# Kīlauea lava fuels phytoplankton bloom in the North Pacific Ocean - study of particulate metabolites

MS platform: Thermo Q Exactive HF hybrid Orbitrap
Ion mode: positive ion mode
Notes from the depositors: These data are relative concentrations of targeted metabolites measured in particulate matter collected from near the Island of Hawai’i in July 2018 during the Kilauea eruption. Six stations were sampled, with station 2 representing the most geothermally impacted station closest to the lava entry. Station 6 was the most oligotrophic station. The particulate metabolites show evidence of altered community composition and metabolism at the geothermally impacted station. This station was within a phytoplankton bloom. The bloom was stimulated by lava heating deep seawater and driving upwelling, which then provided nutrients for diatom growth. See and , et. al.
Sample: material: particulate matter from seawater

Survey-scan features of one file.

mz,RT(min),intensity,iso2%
415.2540,3.64,1.0e5,-
437.2359,3.65,4.5e4,-
111.0206,3.66,4.1e5,-
199.9880,3.67,1.1e6,-
241.1046,3.67,1.4e5,-
236.1493,3.68,9.1e4,-
264.1806,3.68,6.8e4,-
111.5221,3.68,5.0e4,-
113.0600,3.69,2.6e5,-
219.1226,3.69,6.8e4,-
120.0238,3.70,7.6e5,-
206.0448,3.70,1.1e5,-
111.0206,3.71,4.1e5,-
446.2598,3.72,6.7e4,-
285.2047,3.74,5.6e4,-
234.1336,3.75,2.8e5,-
173.0808,3.75,2.8e5,-
239.0890,3.75,2.6e5,-
262.1650,3.75,2.2e5,-
111.0443,3.75,6.7e4,-
155.0702,3.76,8.7e4,-
279.1704,3.76,2.6e5,-
260.1494,3.78,7.1e4,-
235.0537,3.82,6.4e5,5
111.0206,3.82,4.3e5,-
120.0238,3.83,7.0e5,-
99.0141,3.83,6.2e4,-
111.0206,3.84,4.2e5,-
433.0296,3.86,7.3e4,-
111.0206,3.88,4.3e5,-
334.0969,3.89,9.7e4,-
329.1497,3.89,7.7e4,-
236.1128,3.89,5.4e4,-
231.1228,3.90,6.4e4,-
157.0860,3.90,5.0e4,-
235.0536,3.91,7.4e5,5
149.0234,3.91,3.9e5,-
183.0782,3.91,1.0e5,-
111.0206,3.92,4.4e5,-
109.1016,3.93,1.9e5,-
217.1911,3.93,8.9e4,-
172.1332,3.93,4.3e5,-
170.1176,3.93,2.9e5,-
188.1281,3.93,2.0e5,-
142.1227,3.93,1.2e5,-
158.0029,3.94,7.7e5,-
146.0601,3.94,1.3e5,-
233.1860,3.94,1.1e5,-
124.1123,3.94,7.5e4,-
210.1101,3.94,4.6e4,-
152.0165,3.94,6.1e4,-
111.5222,3.95,5.1e4,-
164.0403,3.97,6.4e4,-
162.0550,4.00,1.2e5,-
173.1074,4.01,2.7e5,-
207.1591,4.02,9.4e4,-
267.0798,4.03,9.9e4,-
339.0687,4.03,2.2e5,-
188.5634,4.03,2.1e5,-
265.0642,4.03,1.2e5,-
214.1152,4.03,5.1e4,-
317.0911,4.03,4.5e4,-
358.2701,4.04,8.7e4,-
99.0141,4.04,5.8e4,-
111.0206,4.05,4.6e5,-
212.1183,4.06,2.9e5,-
157.0859,4.06,5.2e4,-
120.0238,4.07,6.4e5,-
279.1703,4.07,1.8e5,-
360.2380,4.08,6.5e4,-
329.1496,4.08,6.5e4,-
196.5497,4.08,4.6e4,-
221.0743,4.09,4.1e5,-
111.5221,4.09,4.5e4,-
120.0238,4.10,6.0e5,-
111.0206,4.10,4.7e5,-
304.1656,4.10,8.4e4,-
119.0494,4.11,1.2e5,-
350.1963,4.11,4.7e5,-
99.0141,4.11,5.2e4,-
111.0808,4.12,2.1e5,-
171.1015,4.12,5.7e4,-
144.1383,4.13,9.0e4,-
111.0206,4.13,4.8e5,-
459.2802,4.14,7.9e4,-
476.3070,4.15,6.8e5,4
99.0140,4.15,4.8e4,-
111.5220,4.15,4.6e4,-
279.1704,4.16,1.8e5,-
120.0238,4.18,5.7e5,-
201.1598,4.18,7.7e4,-
99.0140,4.18,4.9e4,-
157.0860,4.19,4.9e4,-
111.5221,4.19,4.7e4,-
299.1490,4.20,8.3e4,-
320.7233,4.21,1.1e5,-
123.0456,4.21,4.4e4,-
111.0206,4.21,4.8e5,-
156.9906,4.21,1.9e5,-
490.2861,4.22,6.2e4,-
321.2252,4.22,4.5e4,-
123.0457,4.23,4.6e4,-
158.0029,4.24,7.6e5,-
188.5634,4.24,2.0e5,-
99.0141,4.24,5.1e4,-
222.0776,4.24,6.2e4,-
247.1442,4.25,5.9e4,-
252.0802,4.26,3.0e5,-
405.1351,4.26,2.4e5,-
467.1057,4.26,8.9e4,-
221.0743,4.26,5.4e5,-
382.1497,4.26,2.4e5,-
377.1457,4.26,1.2e5,-
231.5669,4.26,1.2e5,-
382.1562,4.26,6.0e4,-
153.0547,4.28,1.8e5,-
213.0329,4.28,6.6e5,4
230.0594,4.29,4.8e4,-
111.5379,4.30,4.7e4,-
334.0969,4.31,1.6e5,-
330.2276,4.31,8.5e4,-
222.6032,4.31,4.6e4,-
281.1385,4.31,4.4e4,-
316.1756,4.31,4.5e5,-
210.0783,4.31,1.8e5,-
129.0548,4.31,1.3e5,-
370.2034,4.31,9.8e4,-
342.1913,4.31,4.4e4,-
135.0805,4.32,9.8e5,-
321.1310,4.32,5.4e5,-
165.0758,4.32,4.8e5,-
107.0859,4.32,3.4e5,-
91.0548,4.32,1.7e5,-
383.1015,4.32,1.3e5,-
119.0857,4.32,1.3e5,-
189.5649,4.32,2.2e5,-
111.0443,4.32,6.5e4,-
147.0652,4.32,6.2e4,-
565.3158,4.32,6.2e4,-
99.0141,4.32,5.3e4,-
158.0029,4.33,7.9e5,-
105.0703,4.33,8.3e4,-
228.0978,4.33,6.7e4,-
111.5222,4.33,5.0e4,-
159.1169,4.34,7.9e4,-
130.0249,4.34,1.0e6,-
168.0404,4.35,2.7e5,-
232.0693,4.35,1.3e5,-
211.0846,4.35,6.7e4,-
156.9907,4.36,2.2e5,-
249.0693,4.36,1.4e5,-
237.0693,4.36,9.9e4,-
111.0206,4.36,5.1e5,-
610.2928,4.36,4.4e4,-
123.0458,4.37,5.9e4,-
195.1017,4.37,5.3e4,-
241.5804,4.38,5.9e4,-
609.7917,4.38,5.3e4,-
363.1566,4.38,4.6e4,-
219.0586,4.38,4.4e4,-
147.5637,4.38,1.3e5,-
144.0445,4.39,1.9e5,-
290.0222,4.39,6.1e4,-
157.0859,4.39,5.0e4,-
190.0975,4.39,5.4e5,-
176.0657,4.39,3.1e5,-
315.0765,4.39,1.7e5,-
305.0477,4.39,1.6e5,33
297.1347,4.39,1.3e5,-
134.0475,4.39,8.9e4,-
252.0723,4.39,8.2e4,-
121.0762,4.39,6.1e4,-
209.0709,4.39,5.6e4,-
250.0767,4.39,5.5e4,-
274.0499,4.40,3.3e5,-
148.0631,4.40,2.1e5,-
150.0680,4.40,1.9e5,-
362.1533,4.40,1.8e5,-
163.5386,4.40,1.6e5,-
147.0553,4.40,4.4e4,-
135.0392,4.40,1.0e5,-
171.0529,4.40,5.8e4,-
269.0709,4.40,5.1e4,-
99.0141,4.41,6.3e4,-
222.6014,4.41,5.8e4,-
221.0743,4.42,8.5e5,4
156.9906,4.42,2.1e5,-
188.5634,4.42,1.7e5,-
425.7372,4.42,5.0e4,-
344.2544,4.42,4.8e4,-
123.9646,4.42,1.6e5,-
111.9847,4.42,1.3e5,-
158.0029,4.43,7.8e5,-
111.0205,4.43,4.7e5,-
121.9664,4.44,3.9e5,-
123.0457,4.45,5.4e4,-
111.0205,4.48,4.8e5,-
111.5221,4.48,4.5e4,-
113.0600,4.49,1.1e5,-
263.1489,4.49,9.6e4,-
280.1755,4.49,1.3e5,-
285.1308,4.49,6.3e4,-
99.0141,4.49,5.9e4,-
503.3064,4.50,4.9e4,-
308.2067,4.50,4.8e4,-
258.9727,4.50,6.2e5,-
156.9906,4.50,1.9e5,-
111.0205,4.51,4.7e5,-
520.3331,4.51,3.2e5,-
188.5634,4.51,1.7e5,-
123.0456,4.51,5.6e4,-
177.1274,4.51,6.3e4,-
263.0849,4.52,1.2e5,-
281.0955,4.53,5.4e4,-
334.2224,4.53,5.3e4,-
123.0458,4.53,5.0e4,-
279.0798,4.54,8.4e4,-
99.0141,4.54,5.2e4,-
176.9916,4.54,5.1e4,-
111.5220,4.54,4.7e4,-
156.9907,4.55,2.2e5,-
293.1909,4.55,9.9e4,-
184.1152,4.55,6.2e4,-
120.0238,4.55,4.4e5,-
222.6029,4.58,5.1e4,-
534.3124,4.58,5.7e4,-
111.0206,4.60,5.1e5,-
299.1490,4.60,1.2e5,-
276.9771,4.60,1.1e5,-
135.0805,4.60,7.4e4,-
385.3176,4.60,4.9e4,-
340.2596,4.61,3.5e5,-
381.1376,4.61,1.1e5,-
111.5219,4.62,4.5e4,-
348.1126,4.65,4.4e4,-
156.9907,4.66,2.1e5,-
111.5220,4.66,4.6e4,-
446.2388,4.67,7.4e4,-
235.6887,4.68,4.7e4,-
470.3704,4.68,6.8e4,-
123.0458,4.68,6.1e4,-
447.2458,4.69,5.0e4,-
193.0795,4.69,8.5e4,-
344.2545,4.69,4.8e4,-
123.0458,4.70,7.5e4,-
299.1490,4.71,1.1e5,-
344.2068,4.71,6.2e4,-
158.0029,4.71,7.3e5,-
111.0206,4.73,4.8e5,-
156.9907,4.73,2.1e5,-
111.5221,4.73,5.8e4,-
149.0234,4.73,3.6e5,-
188.5634,4.73,2.7e5,-
189.0597,4.74,1.0e5,-
372.2496,4.74,9.4e4,-
274.0896,4.74,4.8e4,-
99.0140,4.74,4.7e4,-
216.0964,4.74,1.1e5,-
135.0805,4.75,8.1e4,-
196.5498,4.75,6.4e4,-
311.1061,4.75,2.7e5,-
197.1173,4.75,1.7e5,-
145.9792,4.75,9.0e4,-
279.1592,4.75,8.4e4,-
326.1961,4.76,4.5e4,-
111.0206,4.76,5.0e5,-
281.1384,4.76,4.4e4,-
147.9773,4.77,4.4e4,-
195.0587,4.78,4.1e5,-
156.9906,4.78,2.0e5,-
564.3594,4.78,1.6e5,-
251.0849,4.78,1.0e5,-
158.0029,4.79,7.5e5,-
111.0206,4.79,5.1e5,-
111.5220,4.79,5.1e4,-
193.0795,4.80,1.0e5,-
199.1328,4.80,6.3e4,-
156.9906,4.81,2.2e5,-
123.0457,4.81,7.8e4,-
226.9697,4.82,6.6e4,-
156.9906,4.82,2.1e5,-
166.0452,4.82,7.2e4,-
158.0029,4.83,7.8e5,-
555.0519,4.83,3.3e5,56
395.0048,4.83,2.0e5,-
164.0403,4.83,1.5e5,-
490.9073,4.83,7.0e4,-
182.0424,4.83,6.5e4,-
197.0379,4.83,5.8e4,-
488.9094,4.83,5.2e4,-
204.0591,4.83,4.5e4,-
111.5380,4.83,4.5e4,-
109.0227,4.83,3.2e5,-
163.0324,4.83,2.3e5,-
654.9479,4.83,1.4e5,57
235.0899,4.83,1.1e5,-
652.9503,4.83,1.1e5,-
296.9708,4.83,1.0e5,-
182.0401,4.83,6.3e4,-
111.5221,4.83,5.5e4,-
372.2493,4.83,5.2e4,-
271.9903,4.83,4.5e4,-
328.0713,4.83,4.4e4,-
166.0475,4.84,7.5e4,-
222.6024,4.85,6.7e4,-
416.2279,4.85,2.8e5,-
156.9906,4.85,2.1e5,-
120.0238,4.86,3.8e5,-
251.0849,4.86,1.4e5,-
111.5220,4.86,5.4e4,-
111.5380,4.88,6.0e4,-
145.9792,4.88,1.0e5,-
123.0458,4.88,7.4e4,-
147.9773,4.88,5.6e4,-
195.0588,4.89,6.2e5,5
180.0352,4.90,5.4e4,-
145.9855,4.91,6.0e5,-
103.9559,4.91,2.8e5,-
105.9541,4.91,1.3e5,-
111.0206,4.94,5.1e5,-
134.0902,4.94,2.2e5,-
174.9946,4.94,1.4e5,-
222.6009,4.94,6.1e4,-
182.1083,4.95,1.6e5,-
318.1813,4.95,6.7e4,-
163.0325,4.95,1.9e5,-
164.0403,4.95,1.7e5,-
654.9478,4.95,1.5e5,42
652.9504,4.95,1.2e5,-
134.0795,4.95,5.4e4,-
111.5222,4.95,4.7e4,-
453.9541,4.95,4.5e4,-
555.0520,4.96,3.1e5,46
395.0048,4.96,2.5e5,-
134.0903,4.96,2.5e5,-
135.0966,4.96,1.8e5,-
133.0841,4.96,1.4e5,-
171.5679,4.96,1.2e5,-
151.0547,4.96,1.2e5,-
166.0475,4.96,1.0e5,-
490.9072,4.96,8.7e4,-
166.0452,4.96,8.1e4,-
226.9696,4.96,7.4e4,-
306.0810,4.96,7.2e4,-
265.0544,4.96,6.9e4,-
197.0380,4.96,6.8e4,-
488.9093,4.96,5.9e4,-
182.0425,4.96,5.1e4,-
185.0234,4.97,2.5e5,-
180.0958,4.97,1.1e5,-
182.0402,4.97,5.3e4,-
156.9907,4.99,2.3e5,-
219.0587,4.99,2.1e5,-
188.5634,4.99,2.0e5,-
348.1126,4.99,8.5e4,-
111.0206,5.01,5.2e5,-
313.1547,5.01,1.3e5,-
608.3855,5.02,8.5e4,-
477.1443,5.02,1.0e5,-
176.0707,5.03,4.6e4,-
233.0380,5.03,7.6e4,-
253.0641,5.04,4.7e4,-
169.9773,5.05,6.1e5,-
350.1962,5.05,7.4e4,-
263.1108,5.05,5.8e4,-
368.1606,5.06,5.2e4,-
324.2016,5.06,4.7e4,-
111.5220,5.07,6.8e4,-
309.2271,5.09,5.2e4,-
227.9828,5.10,1.8e5,-
293.0954,5.11,3.3e5,-
206.0768,5.11,1.4e5,-
164.0402,5.11,7.5e5,4
206.0791,5.11,9.0e4,-
308.0277,5.11,7.3e4,-
111.5380,5.12,6.2e4,-
111.5221,5.12,4.7e4,-
396.1954,5.12,4.5e4,-
156.9907,5.12,2.2e5,-
163.0324,5.12,8.1e4,-
502.7744,5.12,7.2e4,-
245.1384,5.13,2.2e5,-
227.1277,5.13,1.0e5,-
280.1755,5.13,6.8e4,-
308.2068,5.13,5.7e4,-
285.1308,5.13,4.8e4,-
111.0206,5.14,5.3e5,-
188.5634,5.14,1.8e5,-
151.1118,5.14,5.3e4,-
149.0961,5.14,4.9e4,-
111.5380,5.15,4.6e4,-
123.0458,5.15,8.2e4,-
268.0857,5.16,1.3e5,-
155.0597,5.16,1.2e5,-
309.1122,5.16,1.2e5,-
171.1016,5.16,8.6e4,-
188.5633,5.16,1.9e5,-
189.1122,5.16,8.3e4,-
221.0598,5.16,7.6e4,-
261.0693,5.16,4.6e4,-
